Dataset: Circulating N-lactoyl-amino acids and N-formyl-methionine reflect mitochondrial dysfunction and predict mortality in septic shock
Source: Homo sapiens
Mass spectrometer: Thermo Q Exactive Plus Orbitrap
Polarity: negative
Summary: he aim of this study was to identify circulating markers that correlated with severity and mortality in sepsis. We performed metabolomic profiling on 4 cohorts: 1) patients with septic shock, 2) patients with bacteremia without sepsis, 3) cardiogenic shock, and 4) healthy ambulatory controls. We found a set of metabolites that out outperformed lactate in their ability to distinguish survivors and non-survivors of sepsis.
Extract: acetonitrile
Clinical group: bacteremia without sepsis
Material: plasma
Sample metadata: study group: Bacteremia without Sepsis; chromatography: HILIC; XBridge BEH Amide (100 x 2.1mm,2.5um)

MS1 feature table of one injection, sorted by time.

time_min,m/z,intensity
2.58,286.105,1.7e5
2.58,185.118,1.3e5
2.58,303.519,1.2e5
2.58,265.108,1.1e5
2.58,450.263,1.1e5
2.58,319.140,1.1e5
2.58,222.023,1.1e5
2.58,195.066,1.0e5
2.58,474.263,1.0e5
2.58,169.087,1.0e5
2.58,471.242,9.2e4
2.58,121.014,6.8e4
2.58,155.947,6.7e4
2.58,224.062,6.4e4
2.58,166.051,6.3e4
2.58,182.989,6.2e4
2.58,127.076,6.0e4
2.58,512.269,5.7e4
2.58,138.020,5.6e4
2.58,497.276,5.6e4
2.58,229.144,5.5e4
2.58,372.239,5.4e4
2.58,77.970,5.1e4
2.58,292.946,4.6e4
2.58,256.961,4.5e4
2.58,310.902,4.5e4
2.58,78.967,4.4e4
2.58,263.012,4.1e4
2.58,162.056,3.9e4
2.58,141.056,3.4e4
2.60,196.994,6.7e5
2.60,173.957,3.8e5
2.60,514.284,3.0e5
2.60,138.986,2.5e5
2.60,174.955,2.5e5
2.60,143.035,2.0e5
2.60,254.961,1.5e5
2.60,158.950,1.2e5
2.60,199.098,1.2e5
2.60,469.171,1.1e5
2.60,194.028,1.1e5
2.60,167.108,1.1e5
2.60,115.944,1.0e5
2.60,201.113,9.8e4
2.60,97.030,9.5e4
2.60,314.928,8.5e4
2.60,266.013,8.1e4
2.60,144.067,7.0e4
2.60,197.994,6.1e4
2.60,96.985,6.0e4
2.60,201.077,5.9e4
2.60,185.082,5.9e4
2.60,429.213,5.2e4
2.60,227.093,5.0e4
2.60,221.030,5.0e4
2.60,175.024,4.9e4
2.60,142.996,4.9e4
2.60,181.051,4.8e4
2.60,262.955,4.5e4
2.60,309.207,4.5e4
2.60,196.044,4.2e4
2.60,122.025,4.1e4
2.60,135.012,4.1e4
2.60,227.005,3.3e4
2.60,81.991,3.1e4
2.62,176.984,3.4e5
2.62,218.030,3.3e5
2.62,293.176,2.8e5
2.62,285.207,2.4e5
2.62,179.038,2.3e5
2.62,389.091,1.6e5
2.62,511.218,1.5e5
2.62,202.109,1.4e5
2.62,189.113,1.3e5
2.62,323.019,1.2e5
2.62,245.093,1.2e5
2.62,283.191,1.1e5
2.62,167.035,1.1e5
2.62,120.017,1.0e5
2.62,325.050,9.8e4
2.62,220.945,9.5e4
2.62,223.020,8.9e4
2.62,200.986,8.3e4
2.62,213.150,8.1e4
2.62,317.124,6.7e4
2.62,214.145,6.0e4
2.62,305.161,6.0e4
2.62,116.063,5.9e4
2.62,270.044,5.7e4
2.62,496.161,5.6e4
2.62,241.119,5.6e4
2.62,148.044,5.5e4
2.62,336.160,5.0e4
2.62,121.033,4.9e4
2.62,137.027,4.8e4
2.62,242.103,4.7e4
2.62,582.328,4.7e4
2.62,94.978,4.6e4
2.62,127.015,4.5e4
2.62,290.011,4.2e4
2.62,114.056,4.0e4
2.62,172.062,3.9e4
2.62,258.987,3.9e4
2.62,331.176,3.9e4
2.62,185.045,3.8e4
2.62,196.025,3.8e4
2.62,175.051,3.7e4
2.62,179.071,3.7e4
2.62,214.940,3.7e4
2.62,99.926,3.6e4
2.62,310.141,3.3e4
2.62,187.055,3.1e4
2.62,139.026,3.1e4
2.62,140.035,3.0e4
2.64,118.041,6.2e5
2.64,103.004,6.0e5
2.64,131.035,4.2e5
2.64,112.004,3.2e5
2.64,204.971,2.6e5
2.64,368.081,2.4e5
2.64,127.999,2.3e5
2.64,71.014,1.9e5
2.64,134.973,1.6e5
2.64,182.032,1.6e5
2.64,194.068,1.6e5
2.64,246.981,1.5e5
2.64,391.042,1.4e5
2.64,89.043,1.4e5
2.64,173.082,1.4e5
2.64,157.050,1.2e5
2.64,198.966,1.1e5
2.64,265.144,1.1e5
2.64,216.033,1.1e5
2.64,183.060,1.1e5
2.64,164.978,1.0e5
2.64,74.024,1.0e5
2.64,270.942,1.0e5
2.64,100.986,1.0e5
2.64,161.056,1.0e5
2.64,114.934,9.7e4
2.64,128.010,8.9e4
2.64,207.087,8.8e4
2.64,228.932,8.7e4
2.64,208.007,8.6e4
2.64,156.955,8.4e4
2.64,164.002,7.9e4
2.64,99.045,7.8e4
2.64,570.341,7.6e4
2.64,186.077,7.3e4
2.64,286.974,7.3e4
2.64,204.913,7.3e4
2.64,187.061,6.3e4
2.64,162.960,6.2e4
2.64,116.035,6.0e4
2.64,537.251,5.6e4
2.64,176.035,5.5e4
2.64,156.998,5.5e4
2.64,209.104,4.8e4
2.64,446.291,4.8e4
2.64,100.988,4.8e4
2.64,194.940,4.5e4
2.64,219.124,4.5e4
2.64,328.984,4.3e4
2.64,286.917,4.2e4
2.64,237.062,4.2e4
2.64,201.020,4.1e4
2.64,220.046,4.1e4
2.64,196.007,4.1e4
2.64,198.065,4.1e4
2.64,322.081,4.0e4
2.64,190.051,4.0e4
2.64,208.061,4.0e4
2.64,503.323,3.9e4
2.64,127.004,3.8e4
2.64,182.093,3.8e4
2.64,269.249,3.7e4
2.64,126.020,3.7e4
2.64,180.952,3.6e4
2.64,310.935,3.5e4
2.64,325.184,3.5e4
2.64,368.208,3.2e4
2.64,311.169,3.1e4
2.66,137.036,6.7e5
2.66,159.066,3.5e5
2.66,184.098,2.8e5
2.66,136.052,2.6e5
2.66,117.051,2.4e5
2.66,177.040,2.1e5
2.66,180.034,2.0e5
2.66,149.045,1.6e5
2.66,188.939,1.4e5
2.66,154.062,1.3e5
2.66,171.066,1.2e5
2.66,405.265,1.0e5
2.66,170.997,7.7e4
2.66,194.906,7.1e4
2.66,173.004,5.5e4
2.66,162.077,5.0e4
2.66,159.009,4.8e4
2.66,162.023,4.6e4
